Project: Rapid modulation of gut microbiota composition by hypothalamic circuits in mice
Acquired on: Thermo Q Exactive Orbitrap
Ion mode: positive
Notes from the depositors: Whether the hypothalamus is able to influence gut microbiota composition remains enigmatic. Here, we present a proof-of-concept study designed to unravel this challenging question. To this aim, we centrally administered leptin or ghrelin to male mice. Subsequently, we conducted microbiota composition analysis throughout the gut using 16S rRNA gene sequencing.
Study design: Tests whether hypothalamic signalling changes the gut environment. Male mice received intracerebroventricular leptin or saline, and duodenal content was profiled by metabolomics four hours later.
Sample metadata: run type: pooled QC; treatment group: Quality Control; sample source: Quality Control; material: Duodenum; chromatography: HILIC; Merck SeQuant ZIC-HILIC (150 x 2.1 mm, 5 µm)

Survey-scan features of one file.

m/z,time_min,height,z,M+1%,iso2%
185.1284,23.24,3.6e4,-,-,-
139.9146,23.24,3.5e4,-,-,-
354.3266,23.24,3.4e4,-,-,-
83.0402,23.30,1.4e5,-,-,-
250.9027,23.30,6.9e4,-,-,-
172.1524,23.30,4.5e4,-,-,-
142.9385,23.30,4.5e4,-,-,-
121.0720,23.30,3.6e4,-,-,-
256.2632,23.30,3.5e4,-,-,-
83.0810,23.46,1.4e5,-,-,-
175.9541,23.51,7.1e4,-,-,-
222.1487,23.56,7.8e4,-,-,-
114.0995,23.56,4.0e4,-,-,-
75.0917,23.67,8.8e4,-,-,-
254.6530,23.72,7.0e4,-,-,-
83.0670,23.72,4.3e4,-,-,-
166.0723,23.72,3.4e4,-,-,-
174.9567,23.83,3.6e4,-,-,-
184.9855,23.88,4.9e5,1,6,37
199.0012,23.88,2.0e5,-,-,-
139.9879,23.88,1.5e5,-,-,-
200.9967,23.88,7.5e4,-,-,-
243.0020,23.88,7.2e4,-,-,-
226.0119,23.94,1.6e5,-,-,-
114.0625,23.94,1.2e5,-,-,-
181.0143,23.94,9.1e4,-,-,-
228.0074,23.94,6.8e4,-,-,-
215.9837,23.94,5.4e4,-,-,-
211.9463,23.94,4.1e4,-,-,-
208.1332,23.94,3.5e4,-,-,-
141.9833,24.05,6.9e4,-,-,-
201.9756,24.16,1.4e5,-,-,-
114.0623,24.16,1.3e5,-,-,-
135.0028,24.16,7.6e4,-,-,-
144.9821,24.21,1.2e6,-,-,-
348.2894,24.21,1.5e5,-,-,-
203.9711,24.21,5.3e4,-,-,-
278.6941,24.21,3.5e4,-,-,-
83.0400,24.32,1.5e5,-,-,-
195.9934,24.37,5.1e4,-,-,-
298.2737,24.42,4.3e4,-,-,-
175.0865,24.42,4.2e4,-,-,-
348.0699,24.42,3.5e4,-,-,-
441.3401,24.48,5.1e4,-,-,-
83.0661,24.53,4.7e4,-,-,-
432.2795,24.53,3.7e4,-,-,-
83.0504,24.53,3.3e4,-,-,-
190.1073,24.58,3.6e4,-,-,-
186.0873,24.64,4.8e4,-,-,-
111.0441,24.64,3.9e4,-,-,-
354.3266,24.64,3.8e4,-,-,-
225.2072,24.69,9.0e4,-,-,-
137.0458,24.90,1.5e6,-,-,-
167.0927,24.90,3.8e4,-,-,-
76.0394,25.06,5.9e5,-,-,-
256.2631,25.06,3.9e4,-,-,-
400.2954,25.06,3.4e4,-,-,-
83.0404,25.23,1.7e5,-,-,-
144.9821,25.39,1.5e6,-,-,-
132.0967,25.39,4.6e4,-,-,-
147.9836,25.39,3.7e4,-,-,-
149.0709,25.39,3.6e4,-,-,-
172.1331,25.39,3.6e4,-,-,-
267.1715,25.44,3.5e4,-,-,-
293.8955,25.55,5.7e4,-,-,-
74.0965,25.60,1.6e6,-,-,-
144.9821,25.60,1.5e6,-,-,-
224.1392,25.60,4.7e4,-,-,-
114.0989,25.60,4.1e4,-,-,-
217.1546,25.60,4.1e4,-,-,-
109.0717,25.60,3.9e4,-,-,-
166.0727,25.60,3.8e4,-,-,-
76.0394,25.71,7.6e5,-,-,-
95.0633,25.71,4.8e4,-,-,-
114.0629,25.76,1.1e5,-,-,-
201.9909,25.76,8.6e4,-,-,-
372.2899,25.76,6.1e4,-,-,-
217.1046,25.76,4.4e4,-,-,-
61.0844,25.76,4.0e4,-,-,-
373.3137,25.76,3.8e4,-,-,-
156.1131,25.76,3.6e4,-,-,-
117.0658,25.76,3.5e4,-,-,-
401.3241,25.76,3.5e4,-,-,-
174.1123,25.76,3.5e4,-,-,-
83.0509,25.76,3.4e4,-,-,-
378.3364,25.76,3.4e4,-,-,-
81.0426,25.82,1.1e5,-,-,-
218.9811,25.82,4.7e4,-,-,-
226.9361,25.82,4.6e4,-,-,-
141.9582,25.87,6.8e4,-,-,-
79.9898,25.98,5.0e5,-,-,-
256.2633,25.98,3.5e4,-,-,-
76.0394,26.03,7.1e5,-,-,-
425.3370,26.03,6.5e4,-,-,-
350.3049,26.03,3.9e4,-,-,-
240.1340,26.03,3.5e4,-,-,-
266.8767,26.19,4.3e4,-,-,-
83.0578,26.24,3.9e5,-,-,-
480.3678,26.24,3.8e4,-,-,-
106.0457,26.30,1.3e5,-,-,-
